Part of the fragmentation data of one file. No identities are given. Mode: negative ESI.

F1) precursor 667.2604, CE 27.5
dominant, above 20% of base peak: 59.0125	479.2284
intermediate, 5-20%: 71.0125	89.0231	99.0439	101.0232	111.0076	169.0133	217.1226	480.2315

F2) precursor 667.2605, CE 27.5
dominant, above 20% of base peak: 59.0125	163.0391	479.2285
intermediate, 5-20%: 71.0125	89.0231	101.0232	111.0076	119.0491	147.0806	480.2315

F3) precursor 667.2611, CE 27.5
dominant, above 20% of base peak: 59.0125	479.2282
intermediate, 5-20%: 71.0125	89.0231	101.0232	111.0076	169.0133	217.1228	379.1755	480.2315

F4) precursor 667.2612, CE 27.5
dominant, above 20% of base peak: 59.0125	479.2282
intermediate, 5-20%: 71.0125	89.0231	101.0232	111.0076	119.0491	147.0805	163.0391	480.2314

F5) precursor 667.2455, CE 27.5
dominant, above 20% of base peak: 59.0125	71.0125	101.0232
intermediate, 5-20%: 73.0282	83.0125	89.0231	113.0233	161.0448
minor, below 5%: 119.0338	149.0446

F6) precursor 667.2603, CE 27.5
dominant, above 20% of base peak: 59.0125	479.2284
intermediate, 5-20%: 71.0125	89.0231	101.0232	111.0076	119.0491	147.0805	163.0392	480.2316

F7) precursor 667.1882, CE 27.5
dominant, above 20% of base peak: 108.0204	109.0286	152.0105	153.0183	419.0980	667.1869
intermediate, 5-20%: 59.0125	85.0281	121.0283	479.2290

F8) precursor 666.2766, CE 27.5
dominant, above 20% of base peak: 61.9870

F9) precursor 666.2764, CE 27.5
dominant, above 20% of base peak: 61.9870

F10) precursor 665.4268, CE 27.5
dominant, above 20% of base peak: 83.0489	101.0596	501.3583	531.3689	605.4060
intermediate, 5-20%: 59.0125	87.0438	532.3717	557.3836	606.4091

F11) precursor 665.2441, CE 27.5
dominant, above 20% of base peak: 59.0125	108.0205	109.0284	152.0105	184.0760	265.0900	665.2448
intermediate, 5-20%: 71.0126	85.0282	153.0184

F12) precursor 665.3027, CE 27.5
dominant, above 20% of base peak: 59.0125	71.0125	103.0389	665.3016
intermediate, 5-20%: 73.0281	85.0282	101.0232	113.0232	269.0452	375.2023

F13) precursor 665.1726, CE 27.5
dominant, above 20% of base peak: 59.0125	71.0125	107.0126	119.0492	151.0027	271.0610	501.1265	621.1810
intermediate, 5-20%: 85.0283	163.0390

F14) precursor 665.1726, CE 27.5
dominant, above 20% of base peak: 59.0125	71.0125	107.0126	119.0492	151.0027	271.0610	501.1265	621.1810
intermediate, 5-20%: 85.0283	163.0390

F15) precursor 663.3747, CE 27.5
dominant, above 20% of base peak: 59.0125	459.3095
intermediate, 5-20%: 61.9870	501.3237	663.3812
minor, below 5%: 71.0125	101.0596	460.3130	571.2549

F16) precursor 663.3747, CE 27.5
dominant, above 20% of base peak: 59.0125
minor, below 5%: 71.0125	571.2548

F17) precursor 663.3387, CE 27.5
dominant, above 20% of base peak: 59.0125
intermediate, 5-20%: 559.3270
minor, below 5%: 61.9870

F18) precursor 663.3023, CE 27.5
dominant, above 20% of base peak: 59.0125
intermediate, 5-20%: 61.9870	71.0125	85.0282	101.0231	190.0260	205.0501	559.2889	577.3003	604.3717

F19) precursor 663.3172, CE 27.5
dominant, above 20% of base peak: 161.0234	175.0391	263.0921
intermediate, 5-20%: 133.0284	134.0363	245.0815	264.0956	315.1599	561.2489	663.3166

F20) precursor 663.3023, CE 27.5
dominant, above 20% of base peak: 59.0125	571.2549
intermediate, 5-20%: 61.9871	71.0125	72.9917	101.0596	109.0647	515.2648	527.2656	603.2799

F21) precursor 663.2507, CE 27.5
dominant, above 20% of base peak: 151.0754	163.0757	385.1866	547.2393
intermediate, 5-20%: 59.0125	71.0125	177.0547	265.1095	386.1905	663.2520

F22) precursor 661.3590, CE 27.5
dominant, above 20% of base peak: 59.0125
intermediate, 5-20%: 161.0234

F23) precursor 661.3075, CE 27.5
dominant, above 20% of base peak: 59.0125	71.0125	85.0282	103.0389	661.3071
intermediate, 5-20%: 101.0232	113.0232	285.0403	395.2073	413.2177

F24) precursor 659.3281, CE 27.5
dominant, above 20% of base peak: 138.0676	153.0911	211.1333	255.1235
intermediate, 5-20%: 57.0332	135.0805	193.1227	256.1273
minor, below 5%: 109.0647	137.0959

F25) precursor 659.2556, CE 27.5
dominant, above 20% of base peak: 59.0125	103.0388	265.0927	659.2551
intermediate, 5-20%: 71.0125	85.0283	89.0232	101.0233	411.1659	453.1762

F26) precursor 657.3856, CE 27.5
dominant, above 20% of base peak: 136.0519	495.3324	657.3853
intermediate, 5-20%: 59.0125	149.0598	150.0676	165.0911	245.0453	329.2333	449.3266

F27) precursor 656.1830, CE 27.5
dominant, above 20% of base peak: 61.9870

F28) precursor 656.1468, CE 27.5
dominant, above 20% of base peak: 61.9870	227.0344	255.0296	284.0326	285.0401	593.1506
intermediate, 5-20%: 59.0125	229.0499	494.2115	594.1544

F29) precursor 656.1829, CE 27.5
dominant, above 20% of base peak: 61.9870

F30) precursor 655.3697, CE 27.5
dominant, above 20% of base peak: 136.0519	493.3163	655.3695
intermediate, 5-20%: 59.0125	149.0598	150.0676	164.0832	165.0911	327.2176	447.3110

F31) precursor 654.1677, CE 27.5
dominant, above 20% of base peak: 61.9870

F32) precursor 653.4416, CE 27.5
dominant, above 20% of base peak: 147.0805	595.3999	596.4034
intermediate, 5-20%: 78.9577	119.0855	653.4409
minor, below 5%: 59.0125	148.0839

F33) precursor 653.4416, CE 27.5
dominant, above 20% of base peak: 147.0806	595.4000
intermediate, 5-20%: 78.9578	119.0855	148.0839	596.4032	653.4396

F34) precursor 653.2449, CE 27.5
dominant, above 20% of base peak: 175.0392	263.0922
intermediate, 5-20%: 57.0332	59.0125	71.0125	99.0440	101.0232	125.0233	245.0815	264.0954

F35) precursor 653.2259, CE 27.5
dominant, above 20% of base peak: 96.9588
intermediate, 5-20%: 78.9577

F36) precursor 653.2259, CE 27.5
dominant, above 20% of base peak: 96.9588
intermediate, 5-20%: 78.9577

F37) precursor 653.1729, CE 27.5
dominant, above 20% of base peak: 59.0125	111.0077	119.0491	163.0391	167.0341	284.0328	285.0402	285.0765	309.0765	447.1296

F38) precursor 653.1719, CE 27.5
dominant, above 20% of base peak: 108.0204	109.0285	111.0076	152.0105	153.0184	173.0082	177.0184	315.0720	339.0718	383.0617

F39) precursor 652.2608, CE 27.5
dominant, above 20% of base peak: 61.9870
minor, below 5%: 59.0125

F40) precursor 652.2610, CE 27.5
dominant, above 20% of base peak: 59.0125	71.0125	563.2491	608.2708
intermediate, 5-20%: 61.9870	85.0282	87.0073	564.2523	590.2606	609.2737

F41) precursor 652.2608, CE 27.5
dominant, above 20% of base peak: 61.9870
minor, below 5%: 59.0125	78.9577

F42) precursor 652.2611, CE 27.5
dominant, above 20% of base peak: 61.9870
intermediate, 5-20%: 78.9577

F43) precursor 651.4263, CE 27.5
dominant, above 20% of base peak: 147.0806	603.4048	651.4257
intermediate, 5-20%: 73.0281	119.0855	521.3631	533.3630	577.3893	604.4080	621.4153

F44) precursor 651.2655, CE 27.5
dominant, above 20% of base peak: 57.0332	83.0489	87.0438	195.1383	237.1492	281.1395
intermediate, 5-20%: 97.0646	113.0598	137.0961	153.0911

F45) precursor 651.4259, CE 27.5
dominant, above 20% of base peak: 147.0805	603.4050	651.4260
intermediate, 5-20%: 73.0281	119.0855	521.3632	533.3635	577.3885	604.4091	621.4152

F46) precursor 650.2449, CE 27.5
dominant, above 20% of base peak: 61.9870	101.0596	543.2595
intermediate, 5-20%: 67.0176	544.2639
minor, below 5%: 68.9969	216.0054

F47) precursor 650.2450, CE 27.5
dominant, above 20% of base peak: 61.9870	101.0596	543.2597
intermediate, 5-20%: 67.0176	544.2641	587.2525
minor, below 5%: 59.0126	111.0076	459.2029

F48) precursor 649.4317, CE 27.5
dominant, above 20% of base peak: 59.0125	83.0489	101.0595	531.3684
intermediate, 5-20%: 483.3481	532.3717	589.4097
minor, below 5%: 73.0281	471.3469	501.3569

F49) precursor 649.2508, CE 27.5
dominant, above 20% of base peak: 59.0125	71.0125	149.0234	164.0470	190.0264	205.0500	223.0605	443.1919	649.2507
intermediate, 5-20%: 101.0232

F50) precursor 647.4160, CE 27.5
dominant, above 20% of base peak: 59.0125
intermediate, 5-20%: 539.3748	587.3951
minor, below 5%: 457.3322

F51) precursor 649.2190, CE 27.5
dominant, above 20% of base peak: 59.0125	221.1025
intermediate, 5-20%: 71.0125	85.0281	89.0231	101.0232	113.0232	161.0444	263.1131	341.1086

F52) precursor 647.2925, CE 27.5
dominant, above 20% of base peak: 59.0125	71.0125	85.0282	89.0232	101.0232	113.0233	543.2809	561.2913
intermediate, 5-20%: 73.0282	119.0339

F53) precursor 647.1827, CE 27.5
dominant, above 20% of base peak: 59.0125	103.0389	265.0928	333.0826
intermediate, 5-20%: 71.0125	85.0282	89.0232	101.0231	151.0391	647.1771

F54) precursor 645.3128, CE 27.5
dominant, above 20% of base peak: 59.0125	71.0125	101.0231	469.2809	511.2910
intermediate, 5-20%: 61.9870	85.0282	113.0235	451.2703	493.2803

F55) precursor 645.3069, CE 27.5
dominant, above 20% of base peak: 245.0815
intermediate, 5-20%: 174.0312	206.0213	227.0707	246.0848
minor, below 5%: 161.0234	175.0389

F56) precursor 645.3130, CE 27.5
dominant, above 20% of base peak: 59.0125	71.0125	543.2808
intermediate, 5-20%: 85.0282	89.0231	101.0232	113.0233	525.2702	561.2915	603.3024

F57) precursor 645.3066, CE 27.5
dominant, above 20% of base peak: 161.0235	175.0392	201.0550	245.0815
intermediate, 5-20%: 87.0438	133.0284	174.0314	227.0707	645.3057
minor, below 5%: 263.0921

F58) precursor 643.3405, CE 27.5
dominant, above 20% of base peak: 59.0125	61.9870	70.9092	305.1390
intermediate, 5-20%: 58.0566	78.9175	78.9578

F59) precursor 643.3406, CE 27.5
dominant, above 20% of base peak: 59.0124	61.9869	139.0751	195.9789	245.0815	293.2120	362.3138	362.3650	495.4431
intermediate, 5-20%: 175.0394

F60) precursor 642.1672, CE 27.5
dominant, above 20% of base peak: 61.9870

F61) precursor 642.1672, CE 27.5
dominant, above 20% of base peak: 61.9870

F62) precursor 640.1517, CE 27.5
dominant, above 20% of base peak: 61.9870
intermediate, 5-20%: 269.0453	577.1556
minor, below 5%: 268.0374

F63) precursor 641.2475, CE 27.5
dominant, above 20% of base peak: 59.0125	174.0161	493.3078
intermediate, 5-20%: 71.0125	113.9948	156.0054	491.3011	492.3050
minor, below 5%: 61.9869	80.9639

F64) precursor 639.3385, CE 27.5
dominant, above 20% of base peak: 59.0125	71.0124	171.1017	233.1541	249.1492	385.2383	403.2485	621.3274	622.3305	639.3381

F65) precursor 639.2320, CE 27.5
dominant, above 20% of base peak: 59.0125	61.9870	123.0441	167.0341	191.0342	241.1443	397.0775
intermediate, 5-20%: 121.0284	265.1443	269.0453

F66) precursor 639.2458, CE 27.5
dominant, above 20% of base peak: 552.2018	639.2459
intermediate, 5-20%: 59.0125	61.9870	136.0393	477.1576	493.1877	505.1522	553.2066	607.2191

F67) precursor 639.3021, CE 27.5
dominant, above 20% of base peak: 59.0125	491.3011
intermediate, 5-20%: 492.3051	535.2902	595.3114
minor, below 5%: 639.3052

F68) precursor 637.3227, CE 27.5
dominant, above 20% of base peak: 619.3118
intermediate, 5-20%: 59.0125	71.0125	125.0961	209.1176	231.1385	383.2223	401.2330	620.3152	637.3190

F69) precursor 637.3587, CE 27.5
dominant, above 20% of base peak: 59.0125	61.9870	71.0125	89.0231	101.0232	113.0232	119.0337	179.0553	637.3611
intermediate, 5-20%: 109.0649

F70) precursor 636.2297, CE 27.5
dominant, above 20% of base peak: 61.9870	87.0439	529.2438
intermediate, 5-20%: 59.0125	67.0176
minor, below 5%: 530.2479

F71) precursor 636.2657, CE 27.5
dominant, above 20% of base peak: 147.0441	164.0707	206.0815
intermediate, 5-20%: 58.0285	70.0284	88.9867	207.0855
minor, below 5%: 59.0124	72.0077	91.0541

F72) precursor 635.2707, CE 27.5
dominant, above 20% of base peak: 59.0125
intermediate, 5-20%: 87.0439	160.0395	557.2383	575.2488
minor, below 5%: 71.0126	411.1462	513.2516	529.2432

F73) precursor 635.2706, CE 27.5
dominant, above 20% of base peak: 59.0125
intermediate, 5-20%: 61.9870	71.0125	85.0281	87.0439	101.0230	160.0395	557.2382	575.2520
minor, below 5%: 513.2463

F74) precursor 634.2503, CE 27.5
dominant, above 20% of base peak: 61.9870
intermediate, 5-20%: 59.0125

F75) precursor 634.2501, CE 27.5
dominant, above 20% of base peak: 61.9870
minor, below 5%: 59.0125

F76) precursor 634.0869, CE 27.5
dominant, above 20% of base peak: 310.9892	326.0125	385.0258	548.0861	590.0967
intermediate, 5-20%: 327.0182	341.0361	342.0435	370.0024	386.0306

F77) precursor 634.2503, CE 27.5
dominant, above 20% of base peak: 61.9870
intermediate, 5-20%: 59.0125

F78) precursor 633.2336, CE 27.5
dominant, above 20% of base peak: 59.0125
intermediate, 5-20%: 61.9870	121.0284
minor, below 5%: 245.0818

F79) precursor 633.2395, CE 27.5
dominant, above 20% of base peak: 151.0754	163.0755	385.1865
intermediate, 5-20%: 135.0440	177.0547	239.1281	265.1082	283.1188	386.1897	589.2488

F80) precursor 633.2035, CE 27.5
dominant, above 20% of base peak: 103.0388	164.0469	223.0606	265.0931	471.1503	633.2032
intermediate, 5-20%: 85.0282	149.0234	191.0341	205.0498

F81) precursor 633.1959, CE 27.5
dominant, above 20% of base peak: 59.0125	71.0125	221.1177	305.1761	326.0118	349.1653	385.1421
intermediate, 5-20%: 85.0283	116.0493	205.0497

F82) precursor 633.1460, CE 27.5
dominant, above 20% of base peak: 119.0491	137.0234	163.0391	445.1136
intermediate, 5-20%: 59.0125	71.0125	93.0333	281.0666	315.0722	446.1169

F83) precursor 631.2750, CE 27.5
dominant, above 20% of base peak: 75.0074
intermediate, 5-20%: 59.0125

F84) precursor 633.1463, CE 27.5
dominant, above 20% of base peak: 119.0491	137.0234	163.0391	281.0664	445.1137
intermediate, 5-20%: 59.0125	71.0125	93.0333	111.0076	446.1172

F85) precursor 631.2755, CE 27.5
dominant, above 20% of base peak: 75.0074
intermediate, 5-20%: 59.0125	61.9870	73.0282
minor, below 5%: 69.9515	188.0104	245.0811	546.1512

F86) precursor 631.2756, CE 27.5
dominant, above 20% of base peak: 75.0074
intermediate, 5-20%: 59.0125
minor, below 5%: 61.9870

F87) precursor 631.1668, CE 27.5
dominant, above 20% of base peak: 119.0492	163.0392
intermediate, 5-20%: 59.0125	111.0077	169.0134	443.1346
minor, below 5%: 97.0283	120.0525	143.0339	164.0425

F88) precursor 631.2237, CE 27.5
dominant, above 20% of base peak: 108.0204	136.0155	137.0234	152.0105	153.0184	179.0340	315.0718	339.0719	383.0616	631.2231

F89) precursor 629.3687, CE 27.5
dominant, above 20% of base peak: 59.0125	175.0392	467.2798
intermediate, 5-20%: 147.0439	245.0821	468.2837
minor, below 5%: 119.0701	176.0429	227.0702	229.0866

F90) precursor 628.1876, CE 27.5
dominant, above 20% of base peak: 58.0285	164.0708	206.0815
intermediate, 5-20%: 59.0125	147.0444	207.0851
minor, below 5%: 71.0125	85.0283	101.0229	628.1968

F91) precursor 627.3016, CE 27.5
dominant, above 20% of base peak: 59.0125	71.0125	99.0075	113.9947	152.9947	156.0055	174.0161	509.2752	527.2858	567.2805

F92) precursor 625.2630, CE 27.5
dominant, above 20% of base peak: 59.0125	61.9870	78.9577	152.9949	197.1176	241.0116	625.2614
intermediate, 5-20%: 96.9685	111.0805	309.2071

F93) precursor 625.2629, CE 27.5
dominant, above 20% of base peak: 59.0125	78.9577	152.9949	197.1175	241.0113	625.2607
intermediate, 5-20%: 61.9870	111.0804	309.2070	315.0483

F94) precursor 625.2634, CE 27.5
dominant, above 20% of base peak: 78.9578	152.9949	209.1177	241.0115	291.1965	625.2620
intermediate, 5-20%: 59.0125	61.9870	309.2073	315.0482

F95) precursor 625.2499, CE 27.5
dominant, above 20% of base peak: 59.0125	61.9870	71.0125	89.0232	101.0232	177.1278	190.0263	205.0500	419.1921	625.2480

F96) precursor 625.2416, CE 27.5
dominant, above 20% of base peak: 59.0125	61.9870	197.1175	209.1179
intermediate, 5-20%: 71.0125	78.9577	152.9946	171.1017	607.3082	625.2439

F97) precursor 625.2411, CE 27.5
dominant, above 20% of base peak: 59.0125	61.9870	197.1176	209.1179
intermediate, 5-20%: 71.0125	78.9578	101.0232	152.9948	171.1018	625.2466

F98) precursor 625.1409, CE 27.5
dominant, above 20% of base peak: 353.0664	473.1088	505.0983	625.1407
intermediate, 5-20%: 117.0334	137.0233	177.0184	385.0540	415.0663	592.1411

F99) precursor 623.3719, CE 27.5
dominant, above 20% of base peak: 117.0335	565.3528
intermediate, 5-20%: 566.3566
minor, below 5%: 59.0124	118.0368	517.3346

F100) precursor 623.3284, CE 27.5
dominant, above 20% of base peak: 59.0125	71.0125	231.1598	519.3176
intermediate, 5-20%: 85.0282	89.0233	101.0232	113.0232	520.3229	537.3256

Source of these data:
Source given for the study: Citrus trifoliata
MS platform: Q Exactive
Dataset: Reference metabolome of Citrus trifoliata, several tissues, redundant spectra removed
